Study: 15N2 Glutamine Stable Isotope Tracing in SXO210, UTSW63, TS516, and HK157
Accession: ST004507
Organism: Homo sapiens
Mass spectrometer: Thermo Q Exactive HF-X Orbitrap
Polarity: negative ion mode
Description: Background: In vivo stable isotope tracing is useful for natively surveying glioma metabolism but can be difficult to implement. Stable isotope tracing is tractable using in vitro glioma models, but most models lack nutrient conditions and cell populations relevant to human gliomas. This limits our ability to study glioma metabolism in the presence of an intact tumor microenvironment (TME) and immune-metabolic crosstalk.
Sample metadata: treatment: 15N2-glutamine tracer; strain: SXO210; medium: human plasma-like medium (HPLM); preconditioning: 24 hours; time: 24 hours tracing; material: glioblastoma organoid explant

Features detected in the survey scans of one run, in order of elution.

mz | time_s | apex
254.249 | 67 | 6.0e5
332.267 | 67 | 5.8e5
536.505 | 67 | 4.8e5
498.321 | 67 | 4.6e5
94.996 | 67 | 4.5e5
196.984 | 67 | 4.3e5
365.342 | 67 | 3.7e5
167.023 | 67 | 3.6e5
296.259 | 67 | 3.5e5
102.064 | 67 | 3.1e5
336.327 | 68 | 6.2e5
771.518 | 68 | 5.9e5
354.994 | 68 | 5.6e5
212.979 | 68 | 5.5e5
819.519 | 68 | 5.4e5
397.226 | 68 | 5.4e5
182.964 | 68 | 5.2e5
117.929 | 68 | 5.1e5
396.030 | 68 | 4.8e5
211.134 | 68 | 4.7e5
307.158 | 68 | 4.7e5
350.306 | 68 | 4.4e5
795.518 | 68 | 4.3e5
355.195 | 68 | 4.2e5
337.311 | 68 | 4.1e5
186.113 | 68 | 3.9e5
485.348 | 68 | 3.7e5
307.195 | 68 | 3.7e5
341.269 | 68 | 3.5e5
381.232 | 68 | 3.5e5
337.184 | 68 | 3.5e5
357.280 | 68 | 3.4e5
356.993 | 68 | 3.0e5
341.179 | 68 | 2.5e5
692.340 | 68 | 2.4e5
147.030 | 68 | 2.4e5
70.313 | 68 | 2.2e5
367.285 | 68 | 2.1e5
159.894 | 69 | 5.8e5
332.675 | 69 | 5.2e5
239.129 | 69 | 4.7e5
70.817 | 69 | 4.4e5
797.534 | 69 | 4.4e5
295.137 | 69 | 4.3e5
313.238 | 69 | 3.7e5
156.895 | 69 | 3.7e5
417.211 | 69 | 3.6e5
471.333 | 69 | 3.5e5
477.289 | 69 | 3.5e5
821.534 | 69 | 3.4e5
298.247 | 69 | 3.3e5
441.253 | 69 | 3.3e5
226.181 | 69 | 2.9e5
300.490 | 69 | 2.8e5
256.313 | 69 | 2.6e5
323.190 | 69 | 2.6e5
291.200 | 69 | 2.6e5
337.236 | 69 | 2.5e5
241.221 | 69 | 1.6e5
297.280 | 70 | 5.5e5
135.915 | 70 | 5.3e5
281.161 | 70 | 5.1e5
78.959 | 70 | 5.0e5
160.893 | 70 | 4.8e5
333.280 | 70 | 4.6e5
870.587 | 70 | 4.6e5
166.040 | 70 | 4.2e5
317.250 | 70 | 4.1e5
760.529 | 70 | 3.7e5
275.168 | 70 | 3.5e5
759.574 | 70 | 3.0e5
327.164 | 70 | 2.9e5
110.025 | 70 | 2.6e5
70.818 | 70 | 2.6e5
242.985 | 70 | 2.0e5
369.301 | 70 | 2.0e5
111.020 | 70 | 2.0e5
203.904 | 70 | 1.5e5
868.608 | 71 | 5.1e5
842.556 | 71 | 5.0e5
819.559 | 71 | 4.8e5
277.184 | 71 | 3.8e5
136.942 | 71 | 3.7e5
212.075 | 71 | 3.3e5
283.236 | 71 | 2.8e5
297.047 | 71 | 2.6e5
295.228 | 71 | 2.4e5
131.035 | 71 | 2.3e5
138.941 | 72 | 6.5e5
183.013 | 72 | 5.2e5
843.559 | 72 | 5.1e5
75.009 | 72 | 4.6e5
237.080 | 72 | 4.4e5
83.396 | 72 | 4.3e5
756.555 | 72 | 3.6e5
295.264 | 72 | 3.5e5
796.545 | 72 | 3.4e5
445.187 | 72 | 3.3e5
794.572 | 72 | 3.3e5
789.527 | 72 | 2.5e5
